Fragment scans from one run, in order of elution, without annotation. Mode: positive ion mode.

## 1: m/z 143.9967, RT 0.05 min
(78.997, 220) (84.960, 10000) (97.008, 880) (102.970, 2267)
(120.024, 2451) (120.981, 921) (121.966, 201) (122.019, 2217)

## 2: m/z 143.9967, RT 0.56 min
(84.960, 10000) (97.008, 1324) (102.013, 280) (102.970, 2228)
(120.024, 3809) (120.981, 1036) (121.966, 394) (122.019, 2537)

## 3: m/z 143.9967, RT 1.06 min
(84.960, 10000) (97.008, 1168) (102.013, 227) (102.970, 2491)
(120.023, 3093) (120.981, 881) (121.966, 362) (122.019, 2581)

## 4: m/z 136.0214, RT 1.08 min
(91.054, 1082) (107.049, 422) (117.960, 265) (118.065, 1080)
(136.022, 10000)

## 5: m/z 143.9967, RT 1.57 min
(56.965, 226) (84.960, 10000) (97.008, 1046) (102.013, 264)
(102.970, 2283) (120.024, 3196) (120.981, 1029) (121.966, 352)
(122.019, 2678)

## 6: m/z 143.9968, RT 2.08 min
(78.997, 263) (84.960, 10000) (97.008, 1617) (102.013, 295)
(102.970, 1956) (120.024, 4358) (120.981, 930) (121.966, 347)
(122.019, 3708)

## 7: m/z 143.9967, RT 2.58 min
(60.958, 697) (79.018, 222) (84.960, 10000) (97.008, 2063)
(102.013, 434) (102.970, 1901) (120.024, 6196) (120.981, 990)
(121.966, 608) (122.019, 4817)

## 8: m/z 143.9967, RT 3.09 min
(56.965, 488) (60.958, 1017) (70.013, 476) (78.997, 440)
(79.018, 1262) (84.960, 10000) (88.023, 828) (97.008, 2751)
(102.970, 2159) (120.024, 7490) (120.981, 792) (121.966, 885)
(122.019, 6279)

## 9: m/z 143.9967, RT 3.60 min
(56.965, 278) (60.958, 1239) (70.013, 244) (78.997, 291)
(79.018, 2028) (84.960, 10000) (88.023, 1175) (97.008, 2979)
(102.013, 267) (102.970, 2399) (120.024, 6655) (120.981, 757)
(121.966, 1337) (122.019, 8701)

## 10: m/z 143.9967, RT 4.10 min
(56.965, 351) (60.958, 2109) (70.013, 288) (78.997, 318)
(79.018, 4158) (84.960, 10000) (88.023, 2490) (97.007, 2186)
(102.013, 364) (102.970, 2223) (103.956, 225) (120.024, 6733)
(120.981, 902) (121.966, 1381) (122.019, 9844)

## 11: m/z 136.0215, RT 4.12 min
(91.054, 775) (107.049, 352) (118.065, 1235) (136.022, 10000)

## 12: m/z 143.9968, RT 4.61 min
(56.965, 1517) (60.958, 2625) (70.013, 1490) (79.018, 9810)
(81.015, 214) (84.960, 8135) (88.023, 6475) (97.008, 2428)
(97.028, 242) (102.092, 234) (102.970, 2261) (120.024, 4316)
(120.965, 235) (120.981, 814) (121.966, 2095) (122.019, 10000)

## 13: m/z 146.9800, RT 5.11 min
(64.928, 1846) (64.955, 632) (82.995, 308) (105.000, 302)
(105.954, 440) (122.019, 548) (123.964, 10000) (124.015, 2087)
(141.149, 327) (146.980, 385)

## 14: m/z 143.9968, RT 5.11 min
(56.965, 1171) (60.958, 1562) (62.929, 1271) (70.013, 952)
(79.018, 10000) (84.960, 5508) (88.023, 7300) (97.007, 1072)
(97.028, 239) (102.970, 1201) (103.956, 374) (120.024, 2654)
(120.965, 573) (121.966, 5205) (122.019, 6172)

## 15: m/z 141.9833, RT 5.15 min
(56.965, 965) (58.961, 1033) (59.931, 1531) (60.958, 2384)
(70.013, 1087) (72.937, 875) (74.097, 326) (75.100, 1309)
(79.018, 9390) (88.023, 5142) (90.948, 329) (97.008, 385)
(100.075, 425) (100.957, 242) (113.964, 827) (116.972, 240)
(118.967, 10000) (120.024, 2637)

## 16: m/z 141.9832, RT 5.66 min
(56.965, 1411) (58.961, 875) (59.931, 1904) (59.962, 219)
(60.045, 212) (60.958, 1768) (70.013, 1135) (72.937, 775)
(74.097, 263) (75.100, 1010) (79.018, 9487) (88.023, 6792)
(97.028, 308) (100.957, 399) (113.964, 867) (116.972, 289)
(118.967, 10000) (120.024, 936)

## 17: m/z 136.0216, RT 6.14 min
(65.039, 176) (70.942, 242) (79.054, 283) (91.054, 446)
(95.060, 179) (109.065, 272) (111.969, 236) (118.065, 431)
(122.072, 208) (122.839, 205) (136.022, 10000)

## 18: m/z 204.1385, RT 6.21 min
(72.937, 445) (84.045, 367) (113.964, 9492) (131.974, 3955)
(154.989, 470) (204.139, 10000)

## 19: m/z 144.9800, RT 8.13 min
(62.929, 2039) (103.955, 1031) (121.966, 10000) (144.982, 523)

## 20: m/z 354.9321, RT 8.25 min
(73.047, 2727) (91.057, 10000) (132.987, 976) (166.974, 506)
(218.868, 580) (285.009, 3877) (308.899, 1116)

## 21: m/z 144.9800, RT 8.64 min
(62.929, 2058) (103.955, 1072) (121.966, 10000) (144.982, 498)

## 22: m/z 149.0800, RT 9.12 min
(80.948, 2009) (121.028, 497) (126.114, 464) (149.082, 10000)

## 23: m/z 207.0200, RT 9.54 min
(115.964, 10000) (116.972, 471) (133.975, 3389) (156.991, 498)
(165.991, 847) (184.002, 1103)

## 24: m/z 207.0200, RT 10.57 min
(84.946, 258) (115.964, 10000) (116.972, 442) (133.975, 3809)
(156.990, 254) (184.002, 1367)

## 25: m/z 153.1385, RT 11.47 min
(88.004, 1036) (89.002, 4229) (97.009, 854) (98.007, 2654)
(100.014, 2142) (101.010, 605) (112.018, 1107) (117.960, 775)
(153.138, 10000)

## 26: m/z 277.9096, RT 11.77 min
(90.977, 10000) (136.977, 335) (167.994, 1918)

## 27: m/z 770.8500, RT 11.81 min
(90.977, 4824) (158.964, 5029) (226.952, 10000) (362.927, 1595)

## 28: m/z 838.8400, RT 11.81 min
(90.976, 3992) (134.827, 237) (158.964, 5498) (226.951, 10000)
(294.940, 289) (362.928, 1859) (430.912, 505) (714.391, 316)

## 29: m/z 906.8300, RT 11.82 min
(66.923, 431) (90.977, 3889) (158.964, 5933) (165.905, 564)
(220.789, 620) (226.952, 10000) (293.105, 454) (362.925, 1049)
(425.051, 504) (430.911, 1000) (620.756, 540) (676.905, 554)

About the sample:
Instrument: Q Exactive
Run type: blank
Dataset: Fecal characterization test dataset
Accession: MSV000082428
